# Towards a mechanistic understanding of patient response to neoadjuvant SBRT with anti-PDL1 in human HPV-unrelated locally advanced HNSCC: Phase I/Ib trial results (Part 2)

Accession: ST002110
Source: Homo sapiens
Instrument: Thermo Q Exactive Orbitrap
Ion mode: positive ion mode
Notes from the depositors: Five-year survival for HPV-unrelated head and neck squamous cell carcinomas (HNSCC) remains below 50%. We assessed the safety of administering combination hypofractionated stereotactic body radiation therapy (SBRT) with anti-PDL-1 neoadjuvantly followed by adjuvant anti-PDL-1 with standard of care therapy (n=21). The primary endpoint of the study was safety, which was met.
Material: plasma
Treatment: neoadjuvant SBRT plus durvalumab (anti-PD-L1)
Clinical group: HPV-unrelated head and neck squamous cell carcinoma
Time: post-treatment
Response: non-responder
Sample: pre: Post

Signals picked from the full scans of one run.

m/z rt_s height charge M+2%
173.117 28 2.7e4 - -
176.983 28 2.0e4 - -
99.014 29 5.4e4 - -
98.955 29 3.0e4 - -
85.028 29 2.5e4 - -
94.065 29 2.4e4 - -
125.060 29 2.3e4 - -
223.096 29 2.9e4 - -
128.971 29 2.6e4 - -
202.012 29 2.6e4 - -
123.080 29 2.6e4 - -
151.075 29 2.5e4 - -
195.138 29 2.5e4 - -
135.117 29 1.8e4 - -
97.969 30 2.3e4 - -
155.933 30 2.3e4 - -
137.096 30 2.3e4 - -
337.014 30 2.0e4 - -
153.938 31 3.3e4 - -
126.955 31 2.8e4 - -
176.958 31 2.2e4 - -
193.999 31 2.0e4 - -
127.075 31 5.4e4 - -
157.086 31 4.1e4 - -
293.910 31 2.5e4 - -
325.881 32 3.2e4 - -
138.480 32 3.2e4 - -
174.112 32 2.8e4 - -
221.994 32 2.5e4 - -
99.014 32 5.6e4 - -
173.984 32 3.0e4 - -
310.898 32 2.6e4 - -
172.169 32 2.4e4 - -
292.913 32 2.2e4 - -
135.927 32 2.2e4 - -
321.884 32 2.1e4 - -
179.093 32 3.4e4 - -
140.082 32 2.9e4 - -
170.949 32 2.8e4 - -
73.065 33 2.9e4 - -
102.066 33 2.9e4 - -
326.937 33 2.5e4 - -
155.994 33 7.4e4 - -
77.999 33 3.7e4 - -
155.990 33 2.6e4 - -
167.963 34 3.1e5 - -
153.948 34 3.1e5 - -
171.959 34 1.5e5 - -
89.507 34 3.2e5 - -
271.916 34 2.6e5 - -
279.910 34 2.2e5 - -
312.942 34 1.6e5 - -
84.011 34 2.5e5 - -
136.062 34 1.2e5 - -
229.937 35 2.7e5 - -
249.945 35 1.1e5 - -
316.914 35 8.8e4 - -
160.987 35 7.1e4 - -
442.878 35 2.9e5 - -
272.961 35 2.6e5 - -
314.943 35 2.0e5 - -
279.924 35 1.9e5 - -
136.008 35 1.9e5 - -
394.973 35 1.7e5 - -
184.030 35 1.6e5 - -
298.966 35 1.6e5 - -
244.946 35 1.4e5 - -
258.937 35 1.4e5 - -
489.853 35 1.2e5 - -
309.974 35 1.2e5 - -
263.946 35 1.2e5 - -
111.537 35 9.5e4 - -
170.041 35 9.1e4 - -
81.014 35 3.5e5 - -
273.916 35 3.1e5 - -
165.067 35 2.8e5 - -
105.003 35 2.6e5 - -
359.895 35 1.8e5 - -
138.511 35 1.8e5 - -
325.951 35 1.5e5 - -
120.032 35 1.3e5 - -
284.985 35 1.3e5 - -
155.013 35 1.3e5 - -
218.910 35 1.2e5 - -
276.947 35 1.2e5 - -
174.991 35 1.2e5 - -
144.992 35 1.1e5 - -
275.912 35 1.0e5 - -
231.970 35 9.2e4 - -
299.971 35 3.4e5 - -
247.948 35 3.2e5 - -
299.962 35 3.0e5 - -
155.505 35 2.6e5 - -
218.984 35 2.5e5 - -
263.925 35 2.5e5 - -
292.925 35 2.4e5 - -
288.938 35 2.4e5 - -
159.017 35 2.3e5 - -
225.986 35 2.2e5 - -
93.015 35 2.2e5 - -
341.436 35 2.0e5 - -
483.904 35 1.9e5 - -
157.028 35 1.9e5 - -
175.002 35 1.8e5 - -
377.913 35 1.8e5 - -
588.812 35 1.8e5 - -
89.545 35 1.7e5 - -
247.912 35 1.7e5 - -
312.934 35 1.7e5 - -
106.023 35 1.7e5 - -
88.952 35 1.6e5 - -
93.024 35 1.5e5 - -
236.921 35 1.5e5 - -
572.836 35 1.5e5 - -
133.968 35 1.5e5 - -
404.872 35 1.4e5 - -
145.017 35 1.4e5 - -
389.894 35 1.4e5 - -
86.992 35 1.3e5 - -
117.990 35 1.3e5 - -
333.447 35 1.3e5 - -
361.892 35 1.2e5 - -
142.976 35 1.1e5 - -
105.021 35 1.1e5 - -
88.528 35 1.1e5 - -
371.957 35 1.0e5 - -
88.525 35 1.0e5 - -
92.541 35 1.0e5 - -
106.963 35 9.7e4 - -
320.950 35 9.4e4 - -
236.958 35 8.6e4 - -
515.859 36 3.0e5 - -
101.528 36 3.0e5 - -
184.003 36 2.9e5 - -
143.011 36 2.9e5 - -
186.018 36 2.9e5 - -
170.066 36 2.7e5 - -
260.924 36 2.6e5 - -
80.988 36 2.3e5 - -
216.018 36 2.1e5 - -
158.013 36 2.0e5 - -
126.983 36 2.0e5 - -
243.959 36 2.0e5 - -
251.929 36 1.9e5 - -
171.043 36 1.9e5 - -
197.041 36 1.8e5 - -
158.049 36 1.6e5 - -
142.035 36 1.6e5 - -
224.989 36 1.6e5 - -
177.007 36 1.6e5 - -
103.532 36 1.5e5 - -
134.991 36 1.5e5 - -
330.930 36 1.4e5 - -
74.975 36 1.4e5 - -
203.059 36 1.4e5 - -
92.024 36 1.3e5 - -
244.085 36 1.3e5 - -
127.003 36 1.3e5 - -
186.007 36 1.3e5 - -
91.528 36 1.3e5 - -
115.028 36 1.3e5 - -
188.023 36 1.2e5 - -
269.959 36 1.2e5 - -
211.039 36 1.1e5 - -
222.899 36 1.0e5 - -
190.965 36 1.0e5 - -
341.930 36 8.8e4 - -
84.038 36 3.1e5 - -
159.024 36 2.8e5 - -
111.549 36 2.3e5 - -
106.029 36 2.0e5 - -
104.532 36 2.0e5 - -
211.478 36 1.9e5 - -
101.053 36 1.8e5 - -
72.028 36 1.8e5 - -
71.530 36 1.8e5 - -
70.511 36 1.4e5 - -
79.516 36 1.3e5 - -
117.022 36 1.2e5 - -
71.011 36 1.2e5 - -
72.081 36 9.8e4 - -
284.937 36 2.7e5 - -
115.087 36 1.9e5 - -
173.078 36 1.2e5 - -
85.515 36 1.2e5 - -
538.876 37 2.9e5 - -
298.879 37 2.6e5 - -
177.996 37 2.5e5 - -
253.047 37 2.2e5 - -
113.035 37 2.1e5 - -
274.941 37 1.8e5 - -
300.915 37 1.7e5 - -
206.954 37 1.2e5 - -
690.827 37 2.8e5 - -
124.544 37 2.5e5 - -
322.867 37 2.4e5 - -
758.814 37 2.4e5 - -
209.947 37 1.8e5 - -
518.814 37 1.6e5 - -
442.866 37 1.5e5 - -
654.789 37 1.4e5 - -
308.889 37 1.4e5 - -
224.927 37 1.3e5 - -
238.906 37 1.0e5 - -
696.845 37 3.4e5 - -
796.781 37 3.0e5 - -
161.128 37 3.0e5 - -
252.882 37 2.9e5 - -
848.794 37 2.6e5 - -
168.921 37 2.6e5 - -
764.833 37 2.5e5 - -
864.768 37 2.4e5 - -
261.961 37 2.3e5 - -
472.818 37 2.1e5 - -
832.820 37 1.6e5 - -
374.880 37 1.3e5 - -
336.843 38 2.8e5 - -
676.780 38 2.2e5 - -
608.793 38 2.1e5 - -
812.755 38 1.7e5 - -
155.079 38 1.6e5 - -
744.767 38 1.6e5 - -
270.977 38 1.5e5 - -
804.800 38 1.4e5 - -
186.118 38 1.1e5 - -
313.035 38 1.0e5 - -
708.805 38 3.4e5 - -
317.115 38 3.4e5 - -
135.003 38 3.4e5 - -
200.040 38 3.3e5 - -
178.059 38 3.1e5 - -
770.850 38 3.1e5 - -
132.003 38 2.8e5 - -
736.809 38 2.6e5 - -
343.025 38 2.5e5 - -
850.721 38 2.4e5 - -
193.035 38 2.0e5 - -
150.977 38 1.9e5 - -
286.951 38 1.9e5 - -
584.861 38 1.8e5 - -
692.831 38 1.7e5 - -
105.042 38 1.6e5 - -
844.780 38 1.6e5 - -
782.734 38 3.5e5 - -
201.089 38 3.0e5 - -
434.955 38 3.0e5 - -
792.768 38 2.9e5 - -
632.784 38 2.5e5 - -
208.884 38 2.5e5 - -
216.014 38 2.4e5 - -
403.007 38 2.4e5 - -
427.031 38 2.3e5 - -
700.771 38 2.3e5 - -
776.793 38 2.0e5 - -
624.845 38 1.6e5 - -
263.013 38 1.5e5 - -
199.991 38 1.1e5 - -
517.001 38 9.8e4 - -
714.748 39 3.0e5 - -
164.930 39 2.8e5 - -
196.878 39 2.5e5 - -
213.075 39 2.1e5 - -
188.176 39 1.7e5 - -
443.005 39 1.6e5 - -
126.921 39 1.3e5 - -
150.014 39 2.4e5 - -
189.134 39 2.1e5 - -
100.917 39 2.5e5 - -
177.025 39 2.0e5 - -
192.999 39 1.8e5 - -
296.066 39 1.7e5 - -
438.984 40 3.0e5 - -
142.948 40 2.9e5 - -
152.032 40 2.8e5 - -
456.955 40 2.3e5 - -
158.922 40 1.4e5 - -
241.031 40 3.4e5 - -
406.965 40 2.9e5 - -
146.081 40 3.4e5 - -
959.198 41 3.5e5 - -
171.076 41 1.9e5 - -
141.066 41 3.2e5 - -
73.398 41 2.3e5 - -
77.801 41 2.1e5 - -
88.038 41 3.4e5 - -
209.092 41 3.3e5 - -
122.096 41 3.3e5 - -
231.098 41 3.1e5 - -
119.083 41 2.3e5 - -
101.047 41 2.3e5 - -
85.028 41 2.1e5 - -
103.054 41 1.6e5 - -
117.067 41 1.6e5 - -
103.058 41 1.5e5 - -
66.978 41 9.3e4 - -
153.138 42 3.2e5 - -
230.990 42 2.6e5 - -
292.114 42 2.3e5 - -
113.071 42 1.7e5 - -
203.102 42 3.2e5 - -
124.036 42 2.6e5 - -
158.037 42 2.3e5 - -
201.087 42 2.2e5 - -
123.055 42 1.6e5 - -
248.096 42 3.3e5 - -
81.521 42 2.9e5 - -
652.136 42 2.2e5 - -
662.103 42 2.2e5 - -
198.097 42 2.0e5 - -
123.040 42 1.9e5 - -
682.063 42 1.9e5 - -
680.062 42 1.9e5 - -
126.022 42 1.7e5 - -
213.147 42 1.5e5 - -
261.131 42 1.4e5 - -
134.045 42 3.4e5 - -
683.082 42 3.1e5 - -
112.896 42 3.1e5 - -
663.094 42 3.0e5 - -
246.169 42 2.7e5 - -
370.999 42 2.5e5 - -
219.027 42 2.4e5 - -
968.146 42 2.3e5 - -
371.997 42 2.1e5 - -
386.972 42 1.8e5 - -
98.919 42 1.7e5 - -
698.037 42 1.6e5 - -
974.153 42 1.5e5 - -
273.047 42 1.5e5 - -
679.063 42 1.4e5 - -
389.972 43 2.2e5 - -
689.090 43 1.5e5 - -
111.039 43 3.1e5 - -
263.087 43 2.7e5 - -
953.176 43 1.8e5 - -
82.945 43 1.2e5 - -
921.241 43 2.9e5 1 -
124.036 43 1.9e5 - -
73.398 43 1.6e5 - -
665.088 43 1.0e5 - -
142.086 43 8.2e4 - -
205.082 44 1.9e5 - -
239.149 44 1.6e5 - -
84.057 44 1.5e5 - -
192.050 44 1.2e5 - -
140.011 44 8.7e4 - -
879.284 44 1.7e5 - -
215.983 45 1.3e5 - -
631.804 45 1.6e5 - -
139.018 45 1.4e5 - -
171.100 45 1.3e5 - -
956.178 45 1.0e5 - -
181.026 45 5.7e4 - -
188.074 46 1.4e5 - -
131.534 46 3.2e5 - -
934.198 46 2.7e5 1 40
933.199 46 2.5e5 - -
176.010 46 2.4e5 - -
122.547 46 1.7e5 - -
132.531 46 1.6e5 - -
299.105 46 1.4e5 - -
921.195 46 9.2e4 - -
75.080 46 8.0e4 - -
112.519 46 7.7e4 - -
123.532 46 7.4e4 - -
141.091 46 7.3e4 - -
190.084 46 6.5e4 - -
102.535 46 6.3e4 - -
108.023 46 2.4e5 - -
210.009 46 1.8e5 - -
384.994 46 1.6e5 - -
647.101 46 1.6e5 - -
292.959 46 1.4e5 - -
661.086 46 1.4e5 - -
195.525 46 8.0e4 - -
173.514 46 7.3e4 - -
99.531 47 1.7e5 - -
97.076 47 1.6e5 - -
155.003 47 1.1e5 - -
955.182 47 5.7e4 - -
386.991 47 1.3e5 - -
171.006 47 6.2e4 - -
133.993 47 5.6e4 - -
634.104 47 2.2e5 1 -
124.956 47 1.2e5 - -
73.065 47 5.5e4 - -
901.235 48 1.7e5 - -
106.520 48 1.4e5 - -
132.983 48 5.8e4 - -
90.507 48 2.1e5 - -
168.982 48 1.5e5 - -
129.102 48 8.3e4 - -
129.980 48 8.9e4 - -
100.039 48 7.0e4 - -
90.091 48 6.9e4 - -
140.082 48 5.4e4 - -
113.107 48 4.5e4 - -
932.196 49 1.7e5 - -
649.098 49 5.0e4 - -
182.022 49 4.4e4 - -
